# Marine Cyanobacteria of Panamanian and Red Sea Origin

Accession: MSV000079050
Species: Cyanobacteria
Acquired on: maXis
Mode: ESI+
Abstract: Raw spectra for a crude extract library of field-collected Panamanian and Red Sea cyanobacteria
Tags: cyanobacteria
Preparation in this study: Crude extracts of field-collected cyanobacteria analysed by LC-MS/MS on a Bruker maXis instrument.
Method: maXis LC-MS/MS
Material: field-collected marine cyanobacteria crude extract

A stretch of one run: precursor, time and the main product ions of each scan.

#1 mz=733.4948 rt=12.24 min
|| m/z || intensity ||
|| 105.0681 || 0.056 ||
|| 135.1183 || 0.041 ||
|| 146.1184 || 0.059 ||
|| 207.0976 || 0.056 ||
|| 273.2191 || 0.046 ||
|| 279.0855 || 0.103 ||
|| 285.0591 || 0.045 ||
|| 431.2051 || 0.046 ||
|| 449.2163 || 0.140 ||
|| 509.2417 || 0.042 ||
|| 519.3624 || 0.043 ||
|| 561.3373 || 0.144 ||
|| 562.3436 || 0.066 ||
|| 570.5367 || 0.056 ||
|| 621.3613 || 0.042 ||
|| 673.4653 || 0.101 ||
|| 674.4692 || 0.073 ||
|| 696.6408 || 0.053 ||
|| 729.4984 || 0.048 ||
|| 729.6194 || 0.079 ||
|| 730.4536 || 0.066 ||
|| 730.5402 || 0.057 ||
|| 730.5858 || 0.103 ||
|| 730.6445 || 0.097 ||
|| 731.5178 || 0.076 ||
|| 731.5315 || 0.172 ||
|| 731.6044 || 0.202 ||
|| 733.4866 || 1.000 ||

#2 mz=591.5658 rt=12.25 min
|| m/z || intensity ||
|| 105.0673 || 0.034 ||
|| 121.0653 || 0.043 ||
|| 169.1134 || 0.040 ||
|| 177.1253 || 0.055 ||
|| 181.0471 || 0.035 ||
|| 204.1391 || 0.067 ||
|| 205.1407 || 0.051 ||
|| 238.1612 || 0.044 ||
|| 276.1215 || 0.072 ||
|| 277.1331 || 0.036 ||
|| 294.1350 || 0.060 ||
|| 313.2701 || 0.047 ||
|| 335.2592 || 0.040 ||
|| 350.1975 || 0.106 ||
|| 518.4756 || 0.046 ||
|| 519.4689 || 0.052 ||
|| 533.4857 || 0.054 ||
|| 573.4984 || 0.037 ||
|| 575.5021 || 0.036 ||
|| 576.5214 || 0.038 ||
|| 587.5368 || 0.049 ||
|| 587.7390 || 0.037 ||
|| 588.4243 || 0.049 ||
|| 588.5494 || 0.810 ||
|| 589.3961 || 0.105 ||
|| 589.4578 || 0.042 ||
|| 589.5507 || 0.654 ||
|| 591.5635 || 1.000 ||

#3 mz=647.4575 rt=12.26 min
|| m/z || intensity ||
|| 105.0702 || 0.136 ||
|| 115.0853 || 0.048 ||
|| 250.2520 || 0.035 ||
|| 264.2702 || 0.208 ||
|| 275.2360 || 0.035 ||
|| 276.2707 || 0.040 ||
|| 314.2828 || 0.031 ||
|| 406.2001 || 0.034 ||
|| 423.1985 || 0.038 ||
|| 524.5142 || 0.029 ||
|| 530.4711 || 0.030 ||
|| 535.3224 || 0.144 ||
|| 536.3293 || 0.052 ||
|| 537.3167 || 0.031 ||
|| 546.4658 || 0.035 ||
|| 547.4763 || 0.030 ||
|| 574.4979 || 0.047 ||
|| 576.5327 || 0.046 ||
|| 628.6027 || 0.069 ||
|| 629.5975 || 0.035 ||
|| 630.6146 || 0.117 ||
|| 631.6169 || 0.059 ||
|| 632.6260 || 0.053 ||
|| 643.5866 || 0.065 ||
|| 644.4681 || 0.056 ||
|| 644.5786 || 0.367 ||
|| 645.6061 || 0.993 ||
|| 647.4502 || 1.000 ||

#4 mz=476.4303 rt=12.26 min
|| m/z || intensity ||
|| 161.0090 || 0.031 ||
|| 216.1697 || 0.025 ||
|| 217.1812 || 0.022 ||
|| 322.2533 || 0.028 ||
|| 323.2578 || 0.036 ||
|| 349.2670 || 0.030 ||
|| 404.3335 || 0.086 ||
|| 405.3338 || 0.045 ||
|| 457.8340 || 0.023 ||
|| 460.2845 || 0.024 ||
|| 461.5536 || 0.021 ||
|| 462.4726 || 0.021 ||
|| 476.4266 || 1.000 ||

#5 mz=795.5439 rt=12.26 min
|| m/z || intensity ||
|| 50.0334 || 0.062 ||
|| 98.0944 || 0.053 ||
|| 105.0684 || 0.046 ||
|| 157.1010 || 0.054 ||
|| 165.0975 || 0.060 ||
|| 311.2591 || 0.065 ||
|| 323.0481 || 0.059 ||
|| 323.1181 || 0.046 ||
|| 369.1461 || 0.049 ||
|| 375.2764 || 0.065 ||
|| 429.1759 || 0.051 ||
|| 555.3565 || 0.069 ||
|| 556.3177 || 0.065 ||
|| 594.4315 || 0.063 ||
|| 669.4282 || 0.078 ||
|| 670.4343 || 0.066 ||
|| 685.3991 || 0.048 ||
|| 760.5640 || 0.048 ||
|| 791.5950 || 0.077 ||
|| 791.6355 || 0.100 ||
|| 791.6803 || 0.079 ||
|| 792.5103 || 0.078 ||
|| 792.5928 || 0.101 ||
|| 792.6605 || 0.152 ||
|| 792.7813 || 0.069 ||
|| 793.5801 || 0.196 ||
|| 793.6644 || 0.163 ||
|| 795.5388 || 1.000 ||

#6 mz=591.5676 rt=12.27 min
|| m/z || intensity ||
|| 105.0708 || 0.172 ||
|| 106.0703 || 0.034 ||
|| 121.0639 || 0.083 ||
|| 147.1185 || 0.047 ||
|| 148.1151 || 0.052 ||
|| 177.1241 || 0.035 ||
|| 202.1199 || 0.096 ||
|| 204.1382 || 0.065 ||
|| 212.1119 || 0.037 ||
|| 248.1305 || 0.079 ||
|| 276.1227 || 0.390 ||
|| 277.1309 || 0.061 ||
|| 281.2003 || 0.062 ||
|| 294.1347 || 0.087 ||
|| 350.1965 || 0.190 ||
|| 429.4141 || 0.038 ||
|| 481.4322 || 0.037 ||
|| 520.4482 || 0.060 ||
|| 522.5029 || 0.054 ||
|| 523.5035 || 0.036 ||
|| 524.5107 || 0.068 ||
|| 525.5261 || 0.047 ||
|| 532.4862 || 0.037 ||
|| 572.4998 || 0.040 ||
|| 588.5482 || 0.877 ||
|| 589.4086 || 0.041 ||
|| 589.5522 || 1.000 ||
|| 591.5606 || 0.902 ||

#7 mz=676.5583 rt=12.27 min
|| m/z || intensity ||
|| 144.0797 || 0.121 ||
|| 247.1332 || 0.076 ||
|| 256.1292 || 0.098 ||
|| 264.2697 || 0.088 ||
|| 274.1498 || 0.126 ||
|| 290.2295 || 0.070 ||
|| 292.1541 || 0.114 ||
|| 303.1537 || 0.097 ||
|| 309.1528 || 0.085 ||
|| 320.1483 || 0.260 ||
|| 353.2205 || 0.077 ||
|| 376.2099 || 0.150 ||
|| 391.2539 || 0.130 ||
|| 421.2746 || 0.095 ||
|| 465.3362 || 0.129 ||
|| 532.4850 || 0.124 ||
|| 549.4109 || 0.082 ||
|| 562.4095 || 0.073 ||
|| 572.4867 || 0.078 ||
|| 656.6292 || 0.090 ||
|| 657.6183 || 0.074 ||
|| 672.5784 || 0.078 ||
|| 673.4788 || 0.075 ||
|| 673.5665 || 0.345 ||
|| 673.6030 || 0.348 ||
|| 674.4558 || 0.098 ||
|| 674.5622 || 0.496 ||
|| 676.5484 || 1.000 ||

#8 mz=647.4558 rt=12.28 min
|| m/z || intensity ||
|| 105.0694 || 0.176 ||
|| 252.2666 || 0.035 ||
|| 262.2549 || 0.036 ||
|| 264.2679 || 0.130 ||
|| 280.2708 || 0.032 ||
|| 282.2781 || 0.033 ||
|| 423.1964 || 0.059 ||
|| 424.2041 || 0.043 ||
|| 524.5006 || 0.033 ||
|| 526.5345 || 0.032 ||
|| 527.5293 || 0.034 ||
|| 532.4824 || 0.026 ||
|| 535.3231 || 0.133 ||
|| 536.3291 || 0.056 ||
|| 546.4647 || 0.070 ||
|| 547.4609 || 0.030 ||
|| 574.4944 || 0.040 ||
|| 575.5001 || 0.032 ||
|| 628.6029 || 0.027 ||
|| 630.6155 || 0.099 ||
|| 631.6206 || 0.028 ||
|| 632.6210 || 0.030 ||
|| 643.5692 || 0.096 ||
|| 644.5804 || 0.358 ||
|| 645.0668 || 0.026 ||
|| 645.5000 || 0.055 ||
|| 645.6047 || 1.000 ||
|| 647.4494 || 0.764 ||

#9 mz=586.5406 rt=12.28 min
|| m/z || intensity ||
|| 100.0751 || 0.029 ||
|| 105.0699 || 0.069 ||
|| 108.0840 || 0.019 ||
|| 125.1332 || 0.027 ||
|| 144.0804 || 0.032 ||
|| 330.2790 || 0.022 ||
|| 346.3152 || 0.018 ||
|| 431.4195 || 0.017 ||
|| 436.3957 || 0.023 ||
|| 467.4617 || 0.018 ||
|| 481.4605 || 0.018 ||
|| 482.4704 || 0.021 ||
|| 485.4534 || 0.017 ||
|| 514.5153 || 0.019 ||
|| 519.4327 || 0.019 ||
|| 519.4791 || 0.020 ||
|| 520.4828 || 0.024 ||
|| 530.4701 || 0.018 ||
|| 532.4894 || 0.025 ||
|| 544.3720 || 0.020 ||
|| 553.4363 || 0.020 ||
|| 568.5140 || 0.022 ||
|| 583.5120 || 0.047 ||
|| 583.5922 || 0.267 ||
|| 584.4511 || 0.145 ||
|| 584.5211 || 0.505 ||
|| 584.5897 || 0.221 ||
|| 586.5345 || 1.000 ||

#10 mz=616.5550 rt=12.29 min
|| m/z || intensity ||
|| 105.0689 || 0.033 ||
|| 160.0804 || 0.021 ||
|| 372.1776 || 0.020 ||
|| 390.1887 || 0.104 ||
|| 440.4290 || 0.029 ||
|| 446.2588 || 0.020 ||
|| 502.3148 || 0.191 ||
|| 503.3162 || 0.086 ||
|| 504.3151 || 0.022 ||
|| 544.4501 || 0.043 ||
|| 545.4527 || 0.032 ||
|| 546.4680 || 0.108 ||
|| 547.4672 || 0.074 ||
|| 548.4844 || 0.030 ||
|| 613.5467 || 0.089 ||
|| 614.4406 || 1.000 ||
|| 614.5641 || 0.721 ||
|| 616.5507 || 0.598 ||

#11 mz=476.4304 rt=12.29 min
|| m/z || intensity ||
|| 152.9806 || 0.020 ||
|| 216.1760 || 0.049 ||
|| 250.1207 || 0.026 ||
|| 283.2516 || 0.024 ||
|| 293.2143 || 0.015 ||
|| 306.2242 || 0.019 ||
|| 322.2549 || 0.041 ||
|| 323.2523 || 0.016 ||
|| 333.2406 || 0.020 ||
|| 349.2824 || 0.019 ||
|| 403.2245 || 0.022 ||
|| 404.3324 || 0.053 ||
|| 405.3344 || 0.033 ||
|| 406.3430 || 0.016 ||
|| 446.7683 || 0.019 ||
|| 460.3864 || 0.017 ||
|| 473.3488 || 0.014 ||
|| 474.3503 || 0.014 ||
|| 474.4315 || 0.013 ||
|| 474.4882 || 0.024 ||
|| 476.4263 || 1.000 ||

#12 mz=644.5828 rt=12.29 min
|| m/z || intensity ||
|| 105.0697 || 0.111 ||
|| 118.0653 || 0.059 ||
|| 144.0786 || 0.166 ||
|| 145.0978 || 0.057 ||
|| 235.0569 || 0.053 ||
|| 253.0702 || 0.059 ||
|| 264.2697 || 0.150 ||
|| 423.2000 || 0.064 ||
|| 441.4193 || 0.048 ||
|| 467.4446 || 0.047 ||
|| 497.5060 || 0.057 ||
|| 498.5004 || 0.055 ||
|| 522.4662 || 0.057 ||
|| 535.3266 || 0.104 ||
|| 536.3336 || 0.049 ||
|| 571.4965 || 0.064 ||
|| 572.4864 || 0.150 ||
|| 573.4848 || 0.108 ||
|| 575.5172 || 0.061 ||
|| 612.6110 || 0.062 ||
|| 628.6056 || 0.051 ||
|| 630.6196 || 0.194 ||
|| 631.6229 || 0.049 ||
|| 640.5750 || 0.075 ||
|| 641.5771 || 0.629 ||
|| 642.4829 || 0.118 ||
|| 642.5669 || 1.000 ||
|| 644.5807 || 0.779 ||

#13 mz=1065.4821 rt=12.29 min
|| m/z || intensity ||
|| 154.0846 || 0.081 ||
|| 491.1260 || 0.079 ||
|| 494.1678 || 0.085 ||
|| 530.9682 || 0.090 ||
|| 531.1317 || 0.099 ||
|| 547.1647 || 0.196 ||
|| 548.1474 || 0.095 ||
|| 575.1590 || 0.161 ||
|| 577.1512 || 0.141 ||
|| 578.1572 || 0.082 ||
|| 592.1606 || 0.089 ||
|| 663.4362 || 0.082 ||
|| 681.2155 || 0.126 ||
|| 682.2264 || 0.172 ||
|| 683.2277 || 0.154 ||
|| 685.2150 || 0.083 ||
|| 709.2126 || 0.705 ||
|| 710.2173 || 0.239 ||
|| 711.2150 || 0.316 ||
|| 712.2162 || 0.181 ||
|| 713.2200 || 0.089 ||
|| 737.2109 || 1.000 ||
|| 738.2100 || 0.647 ||
|| 739.2065 || 0.677 ||
|| 740.2149 || 0.437 ||
|| 741.2039 || 0.266 ||
|| 742.1938 || 0.085 ||
|| 1065.4681 || 0.764 ||

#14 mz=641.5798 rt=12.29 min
|| m/z || intensity ||
|| 118.0633 || 0.047 ||
|| 144.0796 || 0.076 ||
|| 160.0755 || 0.057 ||
|| 252.1725 || 0.041 ||
|| 253.0699 || 0.077 ||
|| 383.2037 || 0.061 ||
|| 495.3359 || 0.044 ||
|| 496.4885 || 0.054 ||
|| 497.4899 || 0.049 ||
|| 498.5040 || 0.060 ||
|| 499.5028 || 0.041 ||
|| 522.4943 || 0.038 ||
|| 524.5178 || 0.044 ||
|| 534.4985 || 0.040 ||
|| 536.4126 || 0.039 ||
|| 559.5032 || 0.036 ||
|| 569.3632 || 0.039 ||
|| 570.4660 || 0.077 ||
|| 572.4869 || 0.161 ||
|| 573.4929 || 0.058 ||
|| 575.4866 || 0.038 ||
|| 626.5408 || 0.043 ||
|| 637.5544 || 0.137 ||
|| 638.4207 || 0.073 ||
|| 638.5563 || 0.428 ||
|| 639.4229 || 0.077 ||
|| 639.5597 || 0.622 ||
|| 641.5770 || 1.000 ||

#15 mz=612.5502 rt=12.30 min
|| m/z || intensity ||
|| 105.0701 || 0.187 ||
|| 121.0638 || 0.111 ||
|| 160.0764 || 0.124 ||
|| 257.0641 || 0.107 ||
|| 276.1277 || 0.131 ||
|| 294.1310 || 0.178 ||
|| 350.1943 || 0.183 ||
|| 390.1879 || 0.481 ||
|| 391.1975 || 0.095 ||
|| 407.2601 || 0.105 ||
|| 438.4035 || 0.144 ||
|| 467.2910 || 0.095 ||
|| 470.4744 || 0.113 ||
|| 502.3137 || 1.000 ||
|| 503.3180 || 0.389 ||
|| 504.3201 || 0.103 ||
|| 542.4375 || 0.108 ||
|| 544.4496 || 0.189 ||
|| 545.4608 || 0.115 ||
|| 546.4679 || 0.311 ||
|| 547.4636 || 0.094 ||
|| 609.5248 || 0.237 ||
|| 609.5616 || 0.162 ||
|| 609.6050 || 0.250 ||
|| 610.3896 || 0.110 ||
|| 610.5278 || 0.490 ||
|| 610.5998 || 0.308 ||
|| 612.5428 || 0.926 ||

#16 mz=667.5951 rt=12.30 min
|| m/z || intensity ||
|| 105.0703 || 0.098 ||
|| 117.0715 || 0.056 ||
|| 144.0839 || 0.097 ||
|| 185.1007 || 0.042 ||
|| 204.1432 || 0.056 ||
|| 235.1194 || 0.054 ||
|| 250.1569 || 0.052 ||
|| 328.2950 || 0.058 ||
|| 418.3639 || 0.057 ||
|| 445.3108 || 0.055 ||
|| 508.2690 || 0.050 ||
|| 521.4964 || 0.052 ||
|| 524.5163 || 0.375 ||
|| 524.5581 || 0.077 ||
|| 525.5218 || 0.070 ||
|| 529.4140 || 0.054 ||
|| 529.5602 || 0.057 ||
|| 548.5186 || 0.044 ||
|| 552.5356 || 0.062 ||
|| 562.4588 || 0.066 ||
|| 566.5151 || 0.045 ||
|| 602.4638 || 0.051 ||
|| 663.5648 || 0.134 ||
|| 664.4417 || 0.055 ||
|| 664.5648 || 0.709 ||
|| 665.4592 || 0.097 ||
|| 665.5798 || 0.560 ||
|| 667.5898 || 1.000 ||

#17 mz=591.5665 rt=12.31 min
|| m/z || intensity ||
|| 105.0698 || 0.094 ||
|| 121.0609 || 0.077 ||
|| 147.1170 || 0.059 ||
|| 159.1212 || 0.057 ||
|| 174.1315 || 0.076 ||
|| 175.1057 || 0.090 ||
|| 177.1247 || 0.058 ||
|| 202.1225 || 0.130 ||
|| 204.1387 || 0.266 ||
|| 205.1336 || 0.073 ||
|| 248.1263 || 0.064 ||
|| 276.1241 || 0.282 ||
|| 277.1229 || 0.103 ||
|| 294.1303 || 0.238 ||
|| 295.1387 || 0.067 ||
|| 313.2821 || 0.057 ||
|| 350.1967 || 0.084 ||
|| 351.2009 || 0.095 ||
|| 426.4077 || 0.067 ||
|| 452.4229 || 0.064 ||
|| 462.3204 || 0.057 ||
|| 519.4647 || 0.081 ||
|| 521.4684 || 0.074 ||
|| 588.5485 || 0.987 ||
|| 589.3877 || 0.108 ||
|| 589.4246 || 0.090 ||
|| 589.5502 || 0.975 ||
|| 591.5582 || 1.000 ||

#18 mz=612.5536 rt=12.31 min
|| m/z || intensity ||
|| 105.0698 || 0.156 ||
|| 188.1105 || 0.075 ||
|| 203.1307 || 0.095 ||
|| 204.1409 || 0.119 ||
|| 276.1202 || 0.091 ||
|| 277.1363 || 0.072 ||
|| 284.2924 || 0.077 ||
|| 294.1326 || 0.222 ||
|| 350.2020 || 0.065 ||
|| 372.1697 || 0.073 ||
|| 390.1888 || 0.403 ||
|| 391.1899 || 0.161 ||
|| 428.4281 || 0.067 ||
|| 440.4325 || 0.078 ||
|| 502.3135 || 1.000 ||
|| 503.3168 || 0.340 ||
|| 504.3144 || 0.071 ||
|| 544.4562 || 0.199 ||
|| 545.4507 || 0.090 ||
|| 546.4630 || 0.178 ||
|| 592.5984 || 0.216 ||
|| 608.5278 || 0.068 ||
|| 609.5236 || 0.194 ||
|| 609.5964 || 0.218 ||
|| 610.3940 || 0.146 ||
|| 610.5382 || 0.394 ||
|| 610.6025 || 0.295 ||
|| 612.5468 || 0.863 ||

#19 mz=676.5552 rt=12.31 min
|| m/z || intensity ||
|| 76.9582 || 0.071 ||
|| 105.0692 || 0.253 ||
|| 106.0724 || 0.104 ||
|| 121.1011 || 0.126 ||
|| 144.0805 || 0.132 ||
|| 230.1905 || 0.103 ||
|| 263.2440 || 0.072 ||
|| 264.2667 || 0.094 ||
|| 279.1326 || 0.202 ||
|| 297.3194 || 0.077 ||
|| 320.1564 || 0.084 ||
|| 391.2593 || 0.181 ||
|| 465.3329 || 0.099 ||
|| 466.3271 || 0.132 ||
|| 530.4707 || 0.117 ||
|| 531.4703 || 0.092 ||
|| 536.5165 || 0.087 ||
|| 567.4011 || 0.074 ||
|| 570.4514 || 0.081 ||
|| 596.4771 || 0.084 ||
|| 632.5409 || 0.099 ||
|| 656.6323 || 0.126 ||
|| 672.5918 || 0.122 ||
|| 672.6541 || 0.077 ||
|| 673.5604 || 0.269 ||
|| 674.5411 || 0.696 ||
|| 674.5927 || 0.546 ||
|| 676.5470 || 1.000 ||

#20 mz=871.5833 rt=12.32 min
|| m/z || intensity ||
|| 118.1218 || 0.134 ||
|| 129.0681 || 0.083 ||
|| 137.1374 || 0.086 ||
|| 138.0933 || 0.083 ||
|| 146.1139 || 0.085 ||
|| 189.1595 || 0.117 ||
|| 262.1705 || 0.085 ||
|| 311.2942 || 0.090 ||
|| 354.1759 || 0.087 ||
|| 373.2152 || 0.093 ||
|| 533.2579 || 0.391 ||
|| 534.2535 || 0.258 ||
|| 535.2525 || 0.087 ||
|| 592.2662 || 0.443 ||
|| 593.2746 || 0.748 ||
|| 594.2812 || 0.282 ||
|| 594.7000 || 0.089 ||
|| 595.2827 || 0.118 ||
|| 813.5547 || 0.173 ||
|| 852.6420 || 0.086 ||
|| 867.6907 || 0.107 ||
|| 868.5659 || 0.152 ||
|| 868.6436 || 0.092 ||
|| 868.7345 || 0.130 ||
|| 868.8333 || 0.097 ||
|| 869.3492 || 0.107 ||
|| 869.6841 || 0.099 ||
|| 871.5717 || 1.000 ||

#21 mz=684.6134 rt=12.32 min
|| m/z || intensity ||
|| 105.0672 || 0.069 ||
|| 118.0642 || 0.078 ||
|| 132.0837 || 0.065 ||
|| 144.0794 || 0.075 ||
|| 146.0504 || 0.058 ||
|| 148.1223 || 0.060 ||
|| 158.1124 || 0.057 ||
|| 160.0751 || 0.117 ||
|| 161.1164 || 0.051 ||
|| 188.1097 || 0.083 ||
|| 235.1350 || 0.054 ||
|| 313.1272 || 0.061 ||
|| 324.1856 || 0.059 ||
|| 337.1938 || 0.064 ||
|| 425.3775 || 0.061 ||
|| 439.3338 || 0.063 ||
|| 642.5236 || 0.056 ||
|| 669.5711 || 0.061 ||
|| 680.5563 || 0.058 ||
|| 680.5968 || 0.093 ||
|| 680.6830 || 0.099 ||
|| 681.3433 || 0.074 ||
|| 681.5911 || 0.366 ||
|| 681.6815 || 0.086 ||
|| 682.3866 || 0.053 ||
|| 682.4435 || 0.168 ||
|| 682.5896 || 0.496 ||
|| 684.6047 || 1.000 ||

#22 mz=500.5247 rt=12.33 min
|| m/z || intensity ||
|| 121.1009 || 0.018 ||
|| 427.4256 || 0.018 ||
|| 428.4252 || 0.249 ||
|| 429.4294 || 0.051 ||
|| 430.4409 || 0.186 ||
|| 431.4440 || 0.049 ||
|| 445.4388 || 0.029 ||
|| 446.4481 || 0.016 ||
|| 498.5039 || 0.698 ||
|| 500.5189 || 1.000 ||

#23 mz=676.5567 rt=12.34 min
|| m/z || intensity ||
|| 105.0711 || 0.265 ||
|| 144.0811 || 0.157 ||
|| 160.0777 || 0.055 ||
|| 179.1183 || 0.047 ||
|| 264.2668 || 0.047 ||
|| 279.1336 || 0.087 ||
|| 307.1938 || 0.054 ||
|| 391.2568 || 0.083 ||
|| 398.2834 || 0.056 ||
|| 409.2700 || 0.047 ||
|| 425.3567 || 0.060 ||
|| 450.3777 || 0.056 ||
|| 454.4344 || 0.064 ||
|| 521.4012 || 0.049 ||
|| 522.4059 || 0.053 ||
|| 560.5170 || 0.051 ||
|| 572.4791 || 0.079 ||
|| 573.4858 || 0.084 ||
|| 603.5309 || 0.049 ||
|| 604.5441 || 0.054 ||
|| 656.6254 || 0.096 ||
|| 657.6395 || 0.100 ||
|| 673.4512 || 0.056 ||
|| 673.5567 || 0.258 ||
|| 673.6039 || 0.335 ||
|| 674.5508 || 0.279 ||
|| 674.5636 || 0.305 ||
|| 676.5487 || 1.000 ||

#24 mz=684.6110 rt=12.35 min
|| m/z || intensity ||
|| 100.1136 || 0.050 ||
|| 105.0700 || 0.116 ||
|| 106.0723 || 0.043 ||
|| 118.0625 || 0.044 ||
|| 129.1018 || 0.057 ||
|| 142.9456 || 0.047 ||
|| 144.0786 || 0.131 ||
|| 146.1160 || 0.047 ||
|| 160.0753 || 0.074 ||
|| 203.0915 || 0.047 ||
|| 212.2101 || 0.050 ||
|| 459.3443 || 0.055 ||
|| 495.3195 || 0.060 ||
|| 495.4833 || 0.058 ||
|| 496.3691 || 0.049 ||
|| 506.4737 || 0.059 ||
|| 518.4310 || 0.051 ||
|| 530.4756 || 0.038 ||
|| 538.5330 || 0.059 ||
|| 566.5852 || 0.068 ||
|| 581.5459 || 0.051 ||
|| 607.2354 || 0.038 ||
|| 680.5855 || 0.169 ||
|| 681.4857 || 0.046 ||
|| 681.5923 || 0.250 ||
|| 682.4383 || 0.079 ||
|| 682.5948 || 0.345 ||
|| 684.6014 || 1.000 ||

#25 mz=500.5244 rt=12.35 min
|| m/z || intensity ||
|| 107.0852 || 0.016 ||
|| 109.1001 || 0.016 ||
|| 121.1021 || 0.017 ||
|| 135.1184 || 0.018 ||
|| 427.4272 || 0.021 ||
|| 428.4243 || 0.204 ||
|| 429.4305 || 0.076 ||
|| 430.4406 || 0.241 ||
|| 431.4453 || 0.081 ||
|| 445.4413 || 0.029 ||
|| 463.4522 || 0.031 ||
|| 497.4906 || 0.021 ||
|| 498.5034 || 0.746 ||
|| 500.5194 || 1.000 ||

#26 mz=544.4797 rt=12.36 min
|| m/z || intensity ||
|| 103.0560 || 0.072 ||
|| 105.0689 || 0.205 ||
|| 123.1134 || 0.070 ||
|| 211.0643 || 0.094 ||
|| 218.1950 || 0.066 ||
|| 266.2506 || 0.060 ||
|| 279.2490 || 0.076 ||
|| 315.1396 || 0.084 ||
|| 322.3091 || 0.077 ||
|| 361.1881 || 0.182 ||
|| 442.4366 || 0.093 ||
|| 454.4409 || 0.069 ||
|| 455.4469 || 0.108 ||
|| 471.4693 || 0.148 ||
|| 472.4160 || 0.125 ||
|| 473.4097 || 0.085 ||
|| 478.4358 || 0.181 ||
|| 500.5113 || 0.060 ||
|| 501.5521 || 0.089 ||
|| 526.4560 || 0.069 ||
|| 529.3950 || 0.078 ||
|| 540.5441 || 0.090 ||
|| 541.2472 || 0.059 ||
|| 541.4738 || 0.102 ||
|| 541.5488 || 1.000 ||
|| 542.3773 || 0.088 ||
|| 542.5602 || 0.669 ||
|| 544.4858 || 0.948 ||

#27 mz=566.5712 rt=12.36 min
|| m/z || intensity ||
|| 134.0982 || 0.017 ||
|| 148.1133 || 0.016 ||
|| 179.1814 || 0.024 ||
|| 238.1483 || 0.023 ||
|| 287.1280 || 0.019 ||
|| 287.2359 || 0.023 ||
|| 328.3044 || 0.025 ||
|| 415.4113 || 0.017 ||
|| 432.4316 || 0.016 ||
|| 494.4716 || 0.052 ||
|| 496.4834 || 0.080 ||
|| 497.4941 || 0.040 ||
|| 498.5038 || 0.067 ||
|| 500.4472 || 0.023 ||
|| 501.4375 || 0.017 ||
|| 508.4448 || 0.018 ||
|| 509.4436 || 0.020 ||
|| 527.4601 || 0.025 ||
|| 545.4779 || 0.034 ||
|| 546.4767 || 0.030 ||
|| 550.4872 || 0.029 ||
|| 551.4855 || 0.019 ||
|| 563.4640 || 0.029 ||
|| 563.5324 || 0.104 ||
|| 564.3939 || 0.028 ||
|| 564.4706 || 0.043 ||
|| 564.5484 || 0.327 ||
|| 566.5660 || 1.000 ||

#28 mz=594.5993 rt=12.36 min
|| m/z || intensity ||
|| 106.0794 || 0.031 ||
|| 144.0784 || 0.092 ||
|| 203.1595 || 0.035 ||
|| 209.1384 || 0.049 ||
|| 323.1488 || 0.049 ||
|| 328.3008 || 0.039 ||
|| 350.2019 || 0.040 ||
|| 352.3041 || 0.038 ||
|| 354.2541 || 0.037 ||
|| 429.4158 || 0.046 ||
|| 455.4449 || 0.046 ||
|| 456.4566 || 0.036 ||
|| 506.4118 || 0.042 ||
|| 521.4769 || 0.057 ||
|| 523.4960 || 0.039 ||
|| 524.4300 || 0.049 ||
|| 524.5144 || 0.117 ||
|| 525.4698 || 0.034 ||
|| 525.5216 || 0.056 ||
|| 528.4578 || 0.042 ||
|| 578.5308 || 0.062 ||
|| 579.5370 || 0.048 ||
|| 591.5590 || 0.517 ||
|| 592.3503 || 0.034 ||
|| 592.4852 || 0.100 ||
|| 592.5748 || 0.501 ||
|| 592.8663 || 0.033 ||
|| 594.5933 || 1.000 ||

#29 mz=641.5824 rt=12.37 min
|| m/z || intensity ||
|| 105.0685 || 0.153 ||
|| 144.0812 || 0.170 ||
|| 145.0948 || 0.086 ||
|| 160.0747 || 0.198 ||
|| 188.1094 || 0.083 ||
|| 253.0705 || 0.056 ||
|| 285.2161 || 0.083 ||
|| 337.1058 || 0.054 ||
|| 337.2710 || 0.120 ||
|| 400.2952 || 0.061 ||
|| 426.3374 || 0.080 ||
|| 494.4354 || 0.084 ||
|| 496.4869 || 0.118 ||
|| 497.4978 || 0.068 ||
|| 536.5159 || 0.073 ||
|| 569.4823 || 0.059 ||
|| 570.4608 || 0.100 ||
|| 572.4770 || 0.178 ||
|| 573.4838 || 0.063 ||
|| 574.4922 || 0.076 ||
|| 592.5126 || 0.061 ||
|| 626.5251 || 0.058 ||
|| 637.5522 || 0.115 ||
|| 638.4094 || 0.085 ||
|| 638.5490 || 0.625 ||
|| 639.4203 || 0.060 ||
|| 639.5571 || 0.732 ||
|| 641.5760 || 1.000 ||

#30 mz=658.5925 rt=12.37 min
|| m/z || intensity ||
|| 95.0931 || 0.057 ||
|| 105.0695 || 0.124 ||
|| 118.0647 || 0.114 ||
|| 121.0708 || 0.044 ||
|| 122.0620 || 0.045 ||
|| 123.1146 || 0.046 ||
|| 160.0743 || 0.317 ||
|| 221.1590 || 0.049 ||
|| 221.1975 || 0.047 ||
|| 235.2111 || 0.046 ||
|| 454.4454 || 0.084 ||
|| 455.4391 || 0.054 ||
|| 456.4635 || 0.085 ||
|| 512.5103 || 0.086 ||
|| 513.5167 || 0.050 ||
|| 538.5385 || 0.068 ||
|| 556.4417 || 0.053 ||
|| 557.4998 || 0.064 ||
|| 558.4586 || 0.057 ||
|| 578.4749 || 0.047 ||
|| 593.4147 || 0.061 ||
|| 637.5117 || 0.059 ||
|| 654.5679 || 0.110 ||
|| 655.5822 || 0.849 ||
|| 655.8004 || 0.054 ||
|| 656.2750 || 0.047 ||
|| 656.5775 || 0.988 ||
|| 658.5869 || 1.000 ||
